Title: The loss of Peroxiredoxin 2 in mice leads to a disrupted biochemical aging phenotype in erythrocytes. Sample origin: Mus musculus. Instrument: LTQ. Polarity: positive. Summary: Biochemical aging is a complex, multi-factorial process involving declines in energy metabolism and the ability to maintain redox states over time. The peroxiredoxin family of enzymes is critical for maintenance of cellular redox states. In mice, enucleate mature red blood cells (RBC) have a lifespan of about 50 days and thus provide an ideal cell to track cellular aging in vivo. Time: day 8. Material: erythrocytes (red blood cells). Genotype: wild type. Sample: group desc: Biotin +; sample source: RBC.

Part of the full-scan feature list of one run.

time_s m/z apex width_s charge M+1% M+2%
351 468.6 1.3e4 3 - - -
351 318.2 1.3e4 12 - - -
351 864.6 1.1e4 2 - - -
352 844.6 7.0e4 3 1 79 -
352 284.3 6.4e4 3 - - -
352 897.6 5.9e4 4 1 72 -
352 373.5 5.7e4 3 - - -
352 206.2 4.7e4 11 - - -
352 606.3 4.6e4 2 - - -
352 888.2 4.1e4 3 1 46 25
352 882.8 3.4e4 5 1 84 -
352 852.7 3.3e4 4 - - -
352 184.2 3.2e4 20 - - -
352 886.3 2.6e4 4 - - -
352 379.3 2.6e4 6 - - -
352 612.1 2.6e4 2 - - -
352 715.9 2.5e4 7 - - -
352 404.1 2.4e4 4 - - -
352 554.4 2.3e4 2 - - -
352 507.9 2.1e4 3 - - -
352 282.2 2.0e4 3 - - -
352 250.1 1.9e4 4 - - -
352 754.3 1.8e4 4 - - -
352 585.4 1.8e4 3 - - -
352 538.5 1.7e4 4 - - -
352 243.4 1.7e4 4 - - -
352 695.5 1.5e4 3 - - -
352 380.3 1.5e4 7 - - -
352 290.1 1.5e4 8 - - -
352 262.1 1.5e4 6 - - -
352 252.4 1.5e4 4 - - -
352 334.3 1.4e4 6 - - -
352 728.6 1.3e4 4 - - -
352 610.9 1.3e4 4 - - -
352 264.0 1.3e4 5 - - -
352 260.2 1.2e4 8 - - -
352 624.1 5.2e4 6 1 44 -
352 601.5 4.9e4 2 - - -
352 605.4 3.3e4 6 - - -
352 459.2 3.2e4 5 - - -
352 882.4 2.4e4 8 - - -
352 681.9 2.1e4 4 - - -
352 894.5 2.1e4 3 - - -
352 636.2 2.1e4 4 1 66 -
352 221.1 1.7e4 4 - - -
352 540.1 1.6e4 5 - - -
352 482.3 1.6e4 7 - - -
352 737.4 1.5e4 3 - - -
352 928.6 1.5e4 2 - - -
352 267.2 1.4e4 2 - - -
353 662.9 8.2e4 10 1 52 23
353 435.4 5.7e4 3 - - -
353 510.2 4.2e4 3 - - -
353 829.9 4.0e4 6 - - -
353 425.5 3.9e4 2 - - -
353 674.6 3.9e4 4 - - -
353 381.2 2.8e4 3 - - -
353 558.2 2.8e4 2 - - -
353 471.5 2.8e4 2 1 45 -
353 281.3 2.2e4 10 - - -
353 218.1 2.0e4 7 - - -
353 866.8 1.8e4 7 - - -
353 310.2 1.8e4 3 - - -
353 294.2 1.8e4 10 - - -
353 707.5 1.8e4 8 - - -
353 317.2 1.8e4 10 - - -
353 222.2 1.7e4 11 - - -
353 253.3 1.6e4 4 - - -
353 775.5 1.5e4 8 - - -
353 557.5 5.4e4 2 - - -
353 675.3 5.1e4 4 - - -
353 466.2 3.6e4 2 - - -
353 223.1 3.2e4 9 - - -
353 230.2 2.8e4 9 - - -
353 365.5 2.5e4 5 - - -
353 148.2 2.5e4 8 - - -
353 179.1 2.4e4 15 - - -
353 772.7 1.7e4 2 - - -
353 613.3 1.5e4 5 - - -
353 643.5 1.5e4 3 - - -
353 580.4 1.5e4 4 - - -
353 286.2 1.0e4 7 - - -
353 436.0 6.2e4 5 - - -
353 503.4 5.4e4 4 1 44 -
353 535.5 4.1e4 3 1 30 -
353 867.5 3.3e4 5 - - -
353 626.0 3.2e4 3 - - -
353 190.2 2.3e4 6 - - -
353 911.7 2.2e4 4 1 85 -
353 548.3 2.2e4 4 - - -
353 719.6 2.2e4 4 - - -
353 366.3 1.9e4 5 - - -
353 541.0 1.5e4 3 - - -
354 824.6 8.5e4 4 - - -
354 807.3 8.0e4 5 - - -
354 405.9 7.6e4 4 - - -
354 794.6 4.3e4 4 - - -
354 697.5 3.3e4 4 - - -
354 478.4 3.0e4 4 - - -
354 710.5 2.7e4 2 - - -
354 437.4 2.2e4 3 - - -
354 560.2 2.1e4 2 - - -
354 521.2 1.6e4 3 - - -
354 917.7 1.6e4 4 - - -
354 570.4 1.2e4 4 - - -
354 326.3 1.0e4 7 - - -
354 818.7 5.3e4 2 - - -
354 405.5 5.3e4 3 - - -
354 926.7 4.6e4 4 - - -
354 437.0 3.1e4 3 - - -
354 463.8 3.0e4 4 - - -
354 821.5 2.4e4 4 - - -
354 493.6 2.4e4 4 - - -
354 542.1 2.1e4 4 - - -
354 520.5 2.0e4 4 - - -
354 561.3 1.7e4 9 - - -
354 134.2 1.7e4 7 - - -
354 458.1 1.3e4 6 - - -
354 693.7 1.2e4 4 - - -
355 404.6 4.8e4 2 - - -
355 388.4 4.5e4 4 - - -
355 644.8 3.2e4 2 - - -
355 896.5 2.8e4 4 - - -
355 403.3 2.7e4 6 - - -
355 513.4 2.4e4 2 - - -
355 851.3 2.3e4 2 - - -
355 463.4 2.3e4 4 - - -
355 793.5 2.2e4 2 - - -
355 292.2 2.2e4 5 - - -
355 518.5 2.0e4 3 - - -
355 464.4 1.5e4 4 - - -
355 481.5 1.4e4 3 - - -
355 614.3 1.4e4 3 - - -
355 906.4 1.2e4 4 - - -
355 880.4 1.2e4 2 - - -
355 141.2 1.0e4 4 - - -
355 777.6 6.0e4 2 1 47 -
355 383.4 4.8e4 2 - - -
355 644.5 3.9e4 2 - - -
355 776.5 3.7e4 2 - - -
355 643.2 3.1e4 4 - - -
355 469.3 2.5e4 3 - - -
355 379.8 2.4e4 3 - - -
355 718.8 2.1e4 3 - - -
355 477.4 2.0e4 3 - - -
355 335.3 1.9e4 7 - - -
355 226.3 1.5e4 4 - - -
355 264.1 1.3e4 4 - - -
355 271.2 1.3e4 4 - - -
355 657.3 1.1e4 5 - - -
356 429.2 5.0e4 3 1 45 -
356 840.5 5.0e4 2 - - -
356 180.1 4.7e4 5 - - -
356 447.3 4.0e4 3 - - -
356 442.3 3.6e4 2 - - -
356 772.4 3.6e4 3 - - -
356 446.4 2.3e4 3 - - -
356 680.3 1.9e4 5 - - -
356 847.7 1.7e4 4 - - -
356 305.3 1.7e4 4 - - -
356 857.6 1.6e4 3 - - -
356 340.4 1.6e4 4 - - -
356 629.0 1.5e4 3 - - -
356 914.5 1.5e4 1 - - -
356 865.7 1.3e4 3 - - -
356 387.5 7.3e4 3 - - -
356 926.3 1.9e4 3 - - -
356 287.1 1.6e4 2 - - -
356 672.2 1.4e4 4 - - -
356 237.2 1.3e4 5 - - -
356 227.1 1.3e4 3 - - -
356 386.2 1.2e4 4 - - -
356 559.9 1.2e4 2 - - -
356 351.3 1.1e4 4 - - -
356 105.1 1.0e4 6 - - -
356 578.6 1.0e4 3 - - -
356 337.5 1.8e4 4 - - -
356 214.2 1.4e4 4 - - -
356 225.2 1.2e4 5 - - -
357 869.5 1.9e4 4 - - -
357 988.0 1.3e4 4 - - -
357 296.1 1.3e4 3 - - -
357 306.5 1.1e4 4 - - -
357 637.4 2.3e4 2 - - -
357 283.0 1.3e4 4 - - -
357 908.2 1.1e4 3 - - -
358 194.3 2.2e4 2 - - -
358 444.1 1.2e4 2 - - -
358 132.3 1.1e4 3 - - -
358 209.1 3.0e4 6 - - -
358 252.1 1.0e4 3 - - -
358 384.2 6.1e4 2 - - -
358 195.1 4.4e4 7 - - -
358 176.9 3.8e4 2 - - -
358 662.6 3.7e4 5 - - -
358 272.3 1.5e4 4 - - -
358 158.3 1.5e4 6 - - -
358 925.5 1.4e4 4 - - -
358 575.2 1.3e4 2 - - -
358 856.8 1.1e4 5 - - -
359 338.4 8.6e4 1 - - -
359 339.4 3.3e4 1 - - -
359 724.6 3.1e4 3 - - -
359 288.1 1.4e4 3 - - -
359 275.2 1.2e4 4 - - -
359 772.6 6.2e4 3 - - -
359 468.0 5.2e4 3 - - -
359 753.7 4.0e4 3 - - -
359 904.4 1.6e4 5 - - -
360 820.3 6.9e4 2 1 67 -
360 831.1 4.6e4 3 - - -
360 604.2 4.3e4 3 - - -
360 843.0 4.0e4 3 - - -
360 608.7 2.7e4 4 - - -
360 879.6 2.2e4 3 - - -
360 529.3 1.2e4 2 - - -
360 733.4 1.2e4 7 - - -
360 834.3 7.2e4 5 - - -
360 603.6 5.9e4 2 - - -
360 798.4 4.8e4 3 - - -
360 533.4 3.7e4 3 - - -
360 705.7 3.1e4 5 - - -
360 415.3 2.6e4 2 - - -
360 568.8 1.9e4 3 - - -
361 836.4 5.9e4 7 - - -
361 860.1 3.6e4 5 - - -
361 551.1 3.2e4 3 - - -
361 861.6 2.7e4 3 - - -
361 892.3 1.6e4 3 - - -
361 818.6 8.2e4 3 - - -
361 761.5 6.7e4 7 - - -
361 459.3 6.1e4 5 - - -
361 523.7 5.5e4 4 - - -
361 984.5 5.3e4 3 - - -
361 439.3 3.8e4 5 - - -
361 619.5 1.5e4 4 - - -
361 625.9 7.4e4 3 - - -
361 524.1 7.3e4 3 - - -
361 730.4 7.2e4 4 1 56 -
361 792.4 6.2e4 3 - - -
361 873.4 5.5e4 3 1 65 -
361 467.9 5.2e4 3 - - -
361 524.8 4.6e4 3 - - -
361 750.5 4.2e4 2 - - -
361 847.9 4.1e4 2 - - -
361 718.4 2.4e4 3 1 58 -
361 737.3 2.2e4 2 - - -
361 881.4 1.9e4 4 - - -
361 601.1 1.3e4 4 - - -
361 777.9 1.3e4 4 - - -
362 620.7 6.2e4 3 1 49 -
362 705.2 4.9e4 2 - - -
362 832.4 3.8e4 2 - - -
362 517.6 3.3e4 2 - - -
362 706.6 3.3e4 3 - - -
362 857.3 2.9e4 2 - - -
362 683.9 2.5e4 4 1 49 -
362 688.2 1.5e4 4 - - -
362 456.0 6.0e4 5 - - -
362 749.4 5.3e4 4 - - -
362 433.3 5.0e4 2 - - -
362 160.4 4.3e4 10 - - -
362 497.3 3.9e4 4 - - -
362 779.4 2.7e4 2 - - -
362 854.6 2.4e4 6 - - -
362 954.5 2.3e4 2 - - -
362 531.0 2.2e4 7 - - -
363 512.2 6.9e4 2 1 29 -
363 440.1 6.8e4 6 - - -
363 364.5 5.2e4 3 - - -
363 754.5 2.7e4 4 - - -
363 723.5 2.6e4 2 - - -
363 672.9 2.5e4 2 - - -
363 402.6 2.5e4 5 - - -
363 713.4 2.4e4 2 - - -
363 372.3 1.9e4 7 - - -
363 130.2 6.1e4 9 - - -
363 223.2 3.3e4 2 - - -
363 528.4 5.6e4 3 1 54 -
363 133.1 3.8e4 4 - - -
363 903.5 3.0e4 5 - - -
363 757.1 2.6e4 2 - - -
363 389.4 2.0e4 6 - - -
363 530.5 1.9e4 8 - - -
363 985.1 1.6e4 5 - - -
363 499.2 1.4e4 7 - - -
363 640.8 1.4e4 5 - - -
363 134.2 1.3e4 8 - - -
364 835.0 7.6e4 4 - - -
364 129.1 4.7e4 8 - - -
364 336.6 3.4e4 3 - - -
364 663.4 3.2e4 3 - - -
364 739.8 2.6e4 2 - - -
364 741.3 2.4e4 4 - - -
364 610.4 2.2e4 3 - - -
364 381.4 2.2e4 9 - - -
364 439.0 2.0e4 3 - - -
364 485.2 2.0e4 5 - - -
364 671.7 2.0e4 3 - - -
364 238.2 1.5e4 7 - - -
364 370.4 1.5e4 8 - - -
364 717.9 1.2e4 2 - - -
364 586.0 3.6e4 3 - - -
364 367.4 2.2e4 5 - - -
364 924.7 1.8e4 5 - - -
364 352.5 1.8e4 2 - - -
364 309.2 1.7e4 6 - - -
364 315.2 1.6e4 7 - - -
364 340.4 1.5e4 3 - - -
364 622.5 1.4e4 3 - - -
364 132.2 1.4e4 3 - - -
364 348.4 1.4e4 5 - - -
364 627.6 1.1e4 3 - - -
364 577.8 9.9e3 3 - - -
365 800.4 5.8e4 6 - - -
365 837.6 3.7e4 2 - - -
365 587.1 3.2e4 5 - - -
365 691.3 2.8e4 1 - - -
365 326.4 2.7e4 2 - - -
365 308.1 2.6e4 1 - - -
365 477.7 2.3e4 4 - - -
365 724.3 2.1e4 4 - - -
365 366.2 2.0e4 2 - - -
365 725.1 1.9e4 3 - - -
365 282.2 1.7e4 6 - - -
365 386.5 1.6e4 2 - - -
365 225.2 1.5e4 4 - - -
365 472.4 1.3e4 3 - - -
365 464.3 1.1e4 3 - - -
365 427.1 5.6e4 6 - - -
365 449.5 2.7e4 2 - - -
365 334.2 1.8e4 2 - - -
365 357.2 1.8e4 10 - - -
365 216.2 1.7e4 6 - - -
365 852.4 1.7e4 3 1 71 -
365 890.5 1.7e4 2 1 90 -
365 713.8 1.5e4 3 - - -
365 346.4 1.4e4 4 - - -
365 154.2 1.4e4 4 - - -
365 912.6 1.1e4 3 - - -
365 118.2 1.1e4 3 - - -
365 189.0 3.8e4 7 - - -
365 421.3 3.3e4 3 - - -
365 268.2 3.0e4 15 - - -
365 306.4 3.0e4 5 - - -
365 368.3 2.5e4 15 - - -
365 317.5 2.4e4 8 - - -
365 475.4 2.3e4 3 - - -
365 859.3 2.2e4 3 - - -
365 376.2 2.2e4 2 - - -
365 393.1 2.2e4 4 - - -
365 638.3 1.9e4 4 - - -
365 506.3 1.9e4 3 - - -
365 457.2 1.7e4 6 - - -
365 318.4 1.7e4 3 - - -
365 540.1 1.6e4 3 - - -
365 672.3 1.6e4 3 - - -
365 695.6 1.5e4 4 - - -
365 904.6 1.4e4 4 - - -
365 983.5 1.4e4 3 - - -
365 979.4 1.4e4 8 - - -
365 281.2 1.3e4 5 - - -
365 451.5 1.1e4 3 - - -
366 824.9 8.0e4 4 - - -
366 330.7 7.0e4 6 - - -
366 850.4 4.0e4 3 - - -
366 572.2 3.7e4 4 - - -
366 508.3 2.9e4 7 - - -
366 300.2 2.9e4 2 - - -
366 383.4 2.9e4 21 - - -
366 673.6 2.9e4 4 - - -
366 273.2 2.7e4 5 - - -
366 783.4 2.7e4 4 - - -
366 345.2 2.6e4 3 - - -
366 662.8 2.3e4 5 - - -
366 661.8 2.1e4 6 - - -
366 923.4 2.0e4 8 - - -
366 658.8 2.0e4 3 - - -
366 575.5 2.0e4 2 - - -
366 341.2 1.6e4 5 - - -
366 340.2 1.5e4 4 - - -
366 277.2 1.5e4 10 - - -
366 371.3 1.4e4 8 - - -
366 863.9 1.4e4 4 - - -
366 913.9 1.3e4 5 - - -
366 328.8 8.3e4 5 - - -
366 842.2 5.7e4 3 1 67 -
366 467.9 5.0e4 2 - - -
366 428.1 4.8e4 2 - - -
366 841.2 4.5e4 2 - - -
366 840.3 4.2e4 2 - - -
366 839.4 4.1e4 3 - - -
366 302.7 3.6e4 3 - - -
366 468.9 2.9e4 3 - - -
366 405.2 2.8e4 4 - - -
366 437.4 2.4e4 4 - - -
366 718.6 2.4e4 2 - - -
366 856.1 1.9e4 5 - - -
366 772.5 1.8e4 3 - - -
366 481.6 1.8e4 3 - - -
